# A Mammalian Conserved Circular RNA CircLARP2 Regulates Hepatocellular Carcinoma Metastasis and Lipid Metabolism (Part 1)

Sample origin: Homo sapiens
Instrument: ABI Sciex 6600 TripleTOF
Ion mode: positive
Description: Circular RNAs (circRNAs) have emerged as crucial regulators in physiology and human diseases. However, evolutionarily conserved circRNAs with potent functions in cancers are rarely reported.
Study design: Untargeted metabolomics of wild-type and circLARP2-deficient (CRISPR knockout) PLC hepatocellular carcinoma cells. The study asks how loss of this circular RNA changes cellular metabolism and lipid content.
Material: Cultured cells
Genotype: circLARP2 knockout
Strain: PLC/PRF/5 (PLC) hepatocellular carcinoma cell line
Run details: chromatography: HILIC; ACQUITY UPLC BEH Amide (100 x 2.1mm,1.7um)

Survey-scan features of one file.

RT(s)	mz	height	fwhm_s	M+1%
48	335.094	2.0e6	3	-
49	218.138	1.9e7	6	11
49	244.079	1.4e7	4	-
49	298.096	1.3e7	3	10
49	232.154	8.5e6	7	13
49	210.133	6.7e6	4	-
49	314.091	3.6e6	4	-
49	230.124	3.2e6	4	-
49	485.357	2.3e6	4	-
49	254.823	1.8e6	5	-
49	256.820	1.7e6	5	-
49	265.111	6.1e6	7	12
49	246.169	3.7e6	7	-
50	226.044	9.0e6	5	11
50	216.922	6.4e6	3	-
50	232.115	3.2e6	4	-
50	218.919	2.4e6	3	-
50	206.040	2.3e6	6	-
50	223.141	1.6e6	4	-
51	226.951	1.4e7	5	-
51	249.060	7.9e6	5	13
51	430.913	2.2e6	4	-
51	362.925	1.7e6	4	-
51	294.938	1.6e6	4	-
51	362.019	1.5e6	5	-
52	202.086	1.1e7	5	13
52	210.050	9.9e6	5	12
52	205.097	7.6e6	8	11
52	258.110	6.5e6	8	10
52	219.112	6.5e6	5	19
52	280.091	6.0e6	5	-
52	242.925	4.0e6	5	-
52	312.040	3.6e6	5	-
52	316.211	2.4e6	6	-
52	346.024	1.6e6	4	-
52	599.389	1.6e6	7	28
53	306.263	1.0e7	7	18
53	252.092	3.9e6	8	-
53	303.177	3.4e6	3	-
53	296.065	3.3e6	6	-
53	259.151	2.2e6	5	-
53	226.023	2.0e6	7	-
53	239.088	1.9e6	7	-
53	245.135	1.9e6	4	-
53	367.131	1.7e6	6	-
53	279.203	1.5e6	5	-
53	265.034	1.5e6	7	-
55	443.232	7.4e6	6	32
55	284.219	2.3e6	6	-
55	317.193	2.2e6	5	-
55	328.245	1.6e6	5	-
56	431.094	3.5e6	7	-
56	344.142	2.9e6	7	19
56	331.208	1.5e6	3	-
57	228.232	9.2e6	7	15
57	430.242	3.8e6	5	-
57	266.151	3.8e6	4	-
57	328.224	3.3e6	5	-
57	241.133	3.0e6	8	-
57	269.201	2.9e6	7	-
57	378.320	2.5e6	5	-
57	320.279	1.9e6	5	-
57	372.250	1.9e6	5	-
59	250.177	1.5e6	7	-
60	463.363	1.9e7	3	29
60	449.348	1.8e7	5	29
60	421.316	1.3e7	4	20
60	312.250	1.2e7	4	-
60	356.276	8.3e6	3	-
60	453.166	7.4e6	6	-
60	273.090	5.8e6	6	21
60	202.216	3.8e6	7	-
60	228.195	3.7e6	7	-
60	414.214	1.5e6	5	-
61	211.122	2.4e7	4	15
61	436.316	2.3e7	6	27
61	393.285	1.2e7	5	27
61	460.268	8.6e6	5	27
61	415.210	7.4e6	6	28
61	350.209	2.6e6	4	-
61	260.258	2.4e6	5	-
61	213.113	2.3e6	4	-
61	272.258	1.9e6	7	-
63	348.310	4.3e6	5	-
64	428.333	1.0e7	4	-
64	400.281	5.6e6	4	-
64	450.378	5.0e6	4	-
66	300.289	1.5e7	5	-
66	364.332	7.8e6	5	-
66	277.282	3.9e6	6	-
66	303.173	3.7e6	5	-
67	296.255	1.9e7	3	-
67	288.289	1.4e7	2	-
67	244.263	1.1e7	2	-
67	555.526	5.0e6	5	-
67	359.182	4.0e6	6	-
68	621.533	3.9e6	5	-
68	577.507	7.7e6	2	-
69	344.279	2.8e6	4	-
70	555.525	2.6e6	3	-
70	316.284	3.7e6	5	-
70	445.255	3.5e6	2	-
70	212.237	2.3e6	4	-
70	302.268	2.1e6	4	-
70	214.252	1.8e6	4	-
70	294.242	1.5e6	9	-
71	289.292	6.5e6	7	-
71	318.240	4.7e6	9	-
71	370.294	3.9e6	8	-
71	332.315	3.9e6	4	-
71	278.247	3.2e6	3	-
74	304.299	1.3e7	7	26
74	286.310	1.1e7	7	23
74	363.278	4.3e6	4	24
75	272.258	2.3e7	6	16
76	254.247	1.8e7	7	18
76	796.540	2.6e6	7	38
76	840.566	1.6e6	6	40
78	434.383	1.4e7	5	28
78	664.461	4.4e6	7	38
78	708.487	4.1e6	4	42
78	456.365	3.6e6	5	-
78	328.320	3.1e6	7	-
78	752.513	3.1e6	7	41
78	343.331	3.0e6	11	-
78	542.323	2.1e6	7	31
78	478.409	2.0e6	5	-
78	336.229	1.7e6	11	30
78	263.236	1.7e6	11	-
79	320.255	9.0e6	11	19
79	290.283	3.9e6	7	-
80	368.313	2.2e7	8	21
80	620.435	3.8e6	7	40
80	281.266	2.3e6	12	-
82	284.294	1.8e7	7	21
82	576.409	3.1e6	7	-
83	280.263	1.1e7	12	-
83	324.287	3.9e6	8	22
85	372.310	2.1e7	8	27
85	258.279	2.1e7	7	18
85	301.140	1.0e7	7	19
85	468.308	4.9e6	9	24
85	272.294	3.4e6	9	-
85	485.289	2.4e6	7	-
85	279.231	2.0e6	19	-
85	286.273	1.7e6	8	-
85	532.383	1.7e6	9	-
85	209.080	3.6e6	7	-
85	596.333	2.4e6	7	-
85	205.086	1.5e6	6	-
87	279.158	2.0e7	7	16
88	568.338	2.3e7	8	35
88	358.979	1.8e7	6	9
88	237.138	9.8e6	7	17
88	445.255	4.7e6	9	29
88	324.216	4.4e6	4	-
88	530.347	3.4e6	8	34
88	228.268	2.7e6	6	13
88	200.200	2.3e6	5	-
88	590.320	2.0e6	8	30
88	242.284	2.0e6	5	13
88	251.981	1.9e6	6	-
88	362.973	1.7e6	5	-
88	385.273	1.5e6	9	35
89	398.326	2.0e7	6	26
89	526.292	1.8e7	6	29
89	544.339	9.6e6	9	30
89	548.274	3.2e6	6	28
89	522.318	3.1e6	6	32
89	516.305	3.0e6	6	26
89	554.287	2.9e6	7	37
89	268.263	2.7e6	7	18
89	572.334	2.4e6	5	30
89	722.503	2.3e6	5	42
89	766.529	1.9e6	4	47
89	570.256	1.9e6	6	43
89	452.312	1.8e6	10	30
90	495.257	6.4e6	9	-
90	511.252	1.6e6	8	41
90	443.239	1.6e6	11	21
91	314.341	2.2e6	10	-
94	316.320	1.5e7	9	19
94	332.330	3.2e6	10	25
94	496.260	2.0e6	9	12
94	678.477	1.8e6	10	48
94	425.213	1.5e6	8	18
95	570.354	5.4e6	8	36
95	398.362	3.5e6	7	25
95	634.451	2.7e6	8	35
96	520.339	9.7e6	8	28
96	532.354	7.1e6	7	33
96	502.292	5.5e6	8	30
96	386.326	5.1e6	7	26
96	284.294	3.8e6	7	21
97	354.336	1.4e7	7	22
97	320.255	5.9e6	7	-
97	280.263	5.5e6	6	17
97	343.331	4.6e6	7	25
97	298.273	4.3e6	14	20
97	590.425	3.2e6	7	34
